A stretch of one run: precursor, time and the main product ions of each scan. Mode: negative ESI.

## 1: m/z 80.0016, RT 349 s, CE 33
strong (>30%): 80.0016
weak (<5%): 51.9384 55.1867 67.1384

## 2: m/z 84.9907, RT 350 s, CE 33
strong (>30%): 84.9908
medium (5-30%): 57.9935

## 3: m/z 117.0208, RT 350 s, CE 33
strong (>30%): 117.0206
medium (5-30%): 59.0138 99.9259
weak (<5%): 71.0139 71.0504 90.0099

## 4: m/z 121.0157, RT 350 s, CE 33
strong (>30%): 121.0156
medium (5-30%): 78.9670 79.9573
weak (<5%): 66.0098 93.0209 94.0241 108.8445

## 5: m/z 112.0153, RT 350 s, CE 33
strong (>30%): 68.9957 112.0156

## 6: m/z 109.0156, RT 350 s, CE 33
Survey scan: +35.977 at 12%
strong (>30%): 109.0156
medium (5-30%): 66.0098
weak (<5%): 63.6470 64.7159

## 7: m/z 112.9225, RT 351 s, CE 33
strong (>30%): 68.9958
medium (5-30%): 112.9225

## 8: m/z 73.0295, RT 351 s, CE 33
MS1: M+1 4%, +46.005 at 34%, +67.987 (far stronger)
strong (>30%): 72.9931 73.0295

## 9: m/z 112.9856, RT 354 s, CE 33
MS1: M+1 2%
strong (>30%): 68.9958
medium (5-30%): 112.9856

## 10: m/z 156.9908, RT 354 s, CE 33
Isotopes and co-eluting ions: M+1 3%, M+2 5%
strong (>30%): 59.0139
medium (5-30%): 112.9226

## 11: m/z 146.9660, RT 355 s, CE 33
strong (>30%): 61.9884
medium (5-30%): 146.9661

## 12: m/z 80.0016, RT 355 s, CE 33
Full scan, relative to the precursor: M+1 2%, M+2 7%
strong (>30%): 80.0015
medium (5-30%): 79.9574

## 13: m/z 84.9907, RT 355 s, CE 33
strong (>30%): 84.9908
medium (5-30%): 57.9934

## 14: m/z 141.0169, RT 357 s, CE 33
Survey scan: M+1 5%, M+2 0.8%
strong (>30%): 59.0139
medium (5-30%): 141.0171

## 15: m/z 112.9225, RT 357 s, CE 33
strong (>30%): 68.9957
medium (5-30%): 112.9226

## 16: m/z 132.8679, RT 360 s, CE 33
strong (>30%): 132.8679
weak (<5%): 68.9898

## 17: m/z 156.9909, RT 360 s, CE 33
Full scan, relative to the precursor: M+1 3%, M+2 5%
strong (>30%): 59.0139
medium (5-30%): 112.9224
weak (<5%): 156.9911

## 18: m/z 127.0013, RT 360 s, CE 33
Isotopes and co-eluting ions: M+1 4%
strong (>30%): 59.0138
medium (5-30%): 127.0015

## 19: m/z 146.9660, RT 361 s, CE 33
strong (>30%): 61.9884
medium (5-30%): 146.9660

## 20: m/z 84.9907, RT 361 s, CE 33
strong (>30%): 84.9907
medium (5-30%): 57.9934

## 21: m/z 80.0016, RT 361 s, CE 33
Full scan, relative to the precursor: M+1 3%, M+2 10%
strong (>30%): 80.0017
medium (5-30%): 79.9574

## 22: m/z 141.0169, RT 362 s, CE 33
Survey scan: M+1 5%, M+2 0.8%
strong (>30%): 59.0138
medium (5-30%): 141.0169

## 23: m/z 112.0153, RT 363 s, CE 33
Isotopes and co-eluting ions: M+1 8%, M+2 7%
strong (>30%): 112.0153
medium (5-30%): 66.0778 68.9958

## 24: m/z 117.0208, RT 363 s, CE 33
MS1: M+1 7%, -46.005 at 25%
strong (>30%): 117.0204
medium (5-30%): 59.0138 71.0139 90.0096
weak (<5%): 61.0529

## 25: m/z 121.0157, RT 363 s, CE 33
strong (>30%): 121.0156
medium (5-30%): 78.9670
weak (<5%): 93.0206 94.0174 94.0241

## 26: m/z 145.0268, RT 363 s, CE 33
strong (>30%): 61.9884 145.0265
medium (5-30%): 61.0183 62.9853 66.0099

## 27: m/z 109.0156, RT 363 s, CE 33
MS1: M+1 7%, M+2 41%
strong (>30%): 109.0156
medium (5-30%): 66.0098
weak (<5%): 53.0555

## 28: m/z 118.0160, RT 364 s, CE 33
strong (>30%): 118.0158
medium (5-30%): 76.9699 90.0097
weak (<5%): 66.0099

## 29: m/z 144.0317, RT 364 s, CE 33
strong (>30%): 61.9884
medium (5-30%): 144.0321

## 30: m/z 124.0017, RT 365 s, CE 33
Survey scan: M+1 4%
strong (>30%): 59.0137 79.9573 124.0017

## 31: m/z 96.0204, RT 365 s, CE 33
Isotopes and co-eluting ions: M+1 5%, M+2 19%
strong (>30%): 96.0203
weak (<5%): 70.9533

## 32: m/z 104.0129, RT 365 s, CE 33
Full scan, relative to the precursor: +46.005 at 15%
strong (>30%): 104.0128
medium (5-30%): 61.9884
weak (<5%): 90.5643

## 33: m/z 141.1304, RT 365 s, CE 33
strong (>30%): 59.0138

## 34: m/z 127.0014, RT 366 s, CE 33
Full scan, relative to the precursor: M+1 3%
strong (>30%): 59.0139
medium (5-30%): 127.0015

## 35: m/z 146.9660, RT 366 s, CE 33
strong (>30%): 61.9884
medium (5-30%): 146.9660
weak (<5%): 119.0239

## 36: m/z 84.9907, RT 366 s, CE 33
strong (>30%): 84.9908
medium (5-30%): 56.9095 57.9934

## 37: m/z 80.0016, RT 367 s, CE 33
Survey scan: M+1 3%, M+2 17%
strong (>30%): 80.0016
medium (5-30%): 79.9576

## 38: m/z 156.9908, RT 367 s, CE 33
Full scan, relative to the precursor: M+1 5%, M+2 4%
strong (>30%): 59.0139
medium (5-30%): 75.0087 112.9224
weak (<5%): 156.9915

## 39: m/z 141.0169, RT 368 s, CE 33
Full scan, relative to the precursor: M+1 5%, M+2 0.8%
strong (>30%): 59.0138
medium (5-30%): 141.0169

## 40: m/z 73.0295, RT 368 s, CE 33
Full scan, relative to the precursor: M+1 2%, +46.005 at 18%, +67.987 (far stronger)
strong (>30%): 72.9932 73.0295

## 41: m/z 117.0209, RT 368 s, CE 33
strong (>30%): 59.0138 117.0205
medium (5-30%): 60.9752 71.0138 90.0099 99.9260

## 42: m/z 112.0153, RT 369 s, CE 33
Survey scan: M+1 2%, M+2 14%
strong (>30%): 112.0151
medium (5-30%): 68.9958

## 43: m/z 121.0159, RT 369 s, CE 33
strong (>30%): 121.0155
medium (5-30%): 78.9670
weak (<5%): 65.0146 66.0103 94.0174 94.0242 96.9778 108.0065

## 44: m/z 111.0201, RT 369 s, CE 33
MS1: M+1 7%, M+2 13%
strong (>30%): 111.0202
weak (<5%): 78.7558 91.9735

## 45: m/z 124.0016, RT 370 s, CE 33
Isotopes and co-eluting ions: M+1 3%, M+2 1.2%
strong (>30%): 59.0139 79.9574
medium (5-30%): 63.0129 120.0940

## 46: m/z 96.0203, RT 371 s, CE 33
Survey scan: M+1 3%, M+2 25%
strong (>30%): 96.0204

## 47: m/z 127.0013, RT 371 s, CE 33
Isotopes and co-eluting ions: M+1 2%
strong (>30%): 59.0138
medium (5-30%): 127.0016

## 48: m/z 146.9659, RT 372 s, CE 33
strong (>30%): 61.9883
medium (5-30%): 146.9659

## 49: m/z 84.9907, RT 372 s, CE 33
strong (>30%): 84.9908
medium (5-30%): 57.9935
weak (<5%): 57.9418 71.9758

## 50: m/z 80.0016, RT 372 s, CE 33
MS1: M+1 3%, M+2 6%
strong (>30%): 80.0016
weak (<5%): 79.9576

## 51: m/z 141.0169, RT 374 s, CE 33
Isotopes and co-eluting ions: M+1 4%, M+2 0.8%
strong (>30%): 59.0139
medium (5-30%): 141.0171

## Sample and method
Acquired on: Thermo Orbitrap Exploris 120
This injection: run type: pooled QC; material: Colon; chromatography: HILIC; ACQUITY UPLC BEH Amide (150 x 2.1 mm, 1.7 μm)
Title: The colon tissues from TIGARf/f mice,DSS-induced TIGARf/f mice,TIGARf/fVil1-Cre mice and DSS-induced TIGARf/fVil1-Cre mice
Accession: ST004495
